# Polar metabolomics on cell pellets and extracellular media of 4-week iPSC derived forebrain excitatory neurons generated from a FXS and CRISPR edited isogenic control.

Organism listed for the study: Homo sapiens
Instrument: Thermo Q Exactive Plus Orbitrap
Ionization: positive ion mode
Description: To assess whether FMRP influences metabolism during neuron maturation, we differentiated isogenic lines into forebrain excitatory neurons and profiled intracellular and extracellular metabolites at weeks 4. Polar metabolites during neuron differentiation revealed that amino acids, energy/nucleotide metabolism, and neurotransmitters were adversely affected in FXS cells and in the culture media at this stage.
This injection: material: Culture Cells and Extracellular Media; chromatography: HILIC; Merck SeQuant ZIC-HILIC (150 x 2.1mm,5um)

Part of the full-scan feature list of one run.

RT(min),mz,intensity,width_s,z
13.66,228.171,4.1e4,22,-
13.66,200.237,3.9e4,55,-
13.66,123.007,3.8e4,10,-
13.66,83.050,3.7e4,29,-
13.66,291.243,3.4e4,13,-
13.69,168.069,1.0e5,51,-
13.69,84.064,4.7e4,47,-
13.69,172.146,4.2e4,15,-
13.69,185.128,4.2e4,52,-
13.71,188.092,4.0e4,13,-
13.71,203.184,3.9e4,29,-
13.71,332.279,2.7e4,12,-
13.74,340.268,5.5e4,41,-
13.74,149.096,5.3e4,31,-
13.74,159.157,4.3e4,9,-
13.74,224.164,3.9e4,16,-
13.74,126.078,3.8e4,35,-
13.76,223.955,1.0e5,160,-
13.76,114.105,5.2e4,89,-
13.76,134.073,4.4e4,12,-
13.76,429.278,4.4e4,61,-
13.76,140.021,3.9e4,10,-
13.76,105.103,3.7e4,26,-
13.78,160.116,5.1e4,64,-
13.78,212.106,4.3e4,33,-
13.78,297.242,4.2e4,28,-
13.78,232.170,4.0e4,102,-
13.78,87.045,3.7e4,16,-
13.78,112.062,3.6e4,10,-
13.78,285.200,3.0e4,15,-
13.81,211.108,4.6e4,12,-
13.81,239.106,4.5e4,22,-
13.81,159.100,4.1e4,15,-
13.83,188.942,4.7e4,25,-
13.83,99.100,3.9e4,19,-
13.83,105.070,3.5e4,19,-
13.86,115.070,5.8e4,17,-
13.86,185.184,5.4e4,112,-
13.86,182.081,3.8e4,6,-
13.86,164.107,3.6e4,35,-
13.88,106.053,4.0e4,16,-
13.88,144.077,3.6e4,33,-
13.88,184.170,3.4e4,9,-
13.91,290.269,5.2e4,109,-
13.91,208.939,3.4e4,12,-
13.93,191.180,5.2e4,115,-
13.98,226.904,5.8e4,126,-
13.98,266.079,4.7e4,13,-
13.98,204.088,4.4e4,43,-
13.98,358.234,4.3e4,7,-
13.98,113.091,4.0e4,10,-
13.98,228.171,3.4e4,6,-
13.98,136.112,3.4e4,12,-
13.98,200.201,3.3e4,17,-
13.98,184.108,3.1e4,13,-
14.00,103.055,3.5e4,13,-
14.03,163.108,5.9e4,77,-
14.03,71.069,5.2e4,116,-
14.03,176.092,4.3e4,36,-
14.03,142.142,4.1e4,17,-
14.03,212.087,3.7e4,12,-
14.03,220.170,3.7e4,20,-
14.03,115.076,3.6e4,25,-
14.03,202.144,3.2e4,15,-
14.05,383.217,5.4e4,65,-
14.05,197.129,5.4e4,71,-
14.05,149.096,5.3e4,80,-
14.05,230.175,4.2e4,33,-
14.05,164.921,3.6e4,12,-
14.08,186.149,5.9e4,57,-
14.08,117.091,5.6e4,65,-
14.08,212.085,5.1e4,57,-
14.08,242.999,4.7e4,36,-
14.08,206.190,4.2e4,52,-
14.08,216.123,3.9e4,81,-
14.08,213.094,3.7e4,32,-
14.08,200.165,3.5e4,15,-
14.08,211.097,3.2e4,22,-
14.10,222.921,7.1e4,190,-
14.10,222.098,6.4e4,99,-
14.10,88.073,5.4e4,15,-
14.10,184.920,4.7e4,62,-
14.10,108.045,4.3e4,38,-
14.10,113.104,4.0e4,17,-
14.10,106.052,3.3e4,12,-
14.12,105.103,5.3e4,16,-
14.12,110.097,4.0e4,33,-
14.12,180.138,4.0e4,45,-
14.12,168.113,3.9e4,41,-
14.12,159.157,3.8e4,13,-
14.12,160.133,3.7e4,12,-
14.15,178.059,5.8e4,90,-
14.15,260.072,5.2e4,83,-
14.15,182.118,4.4e4,17,-
14.15,181.122,4.3e4,9,-
14.17,125.038,2.8e5,335,-
14.17,220.925,9.5e4,158,-
14.17,218.984,5.0e4,101,-
14.17,129.055,4.9e4,45,-
14.17,285.200,4.3e4,13,-
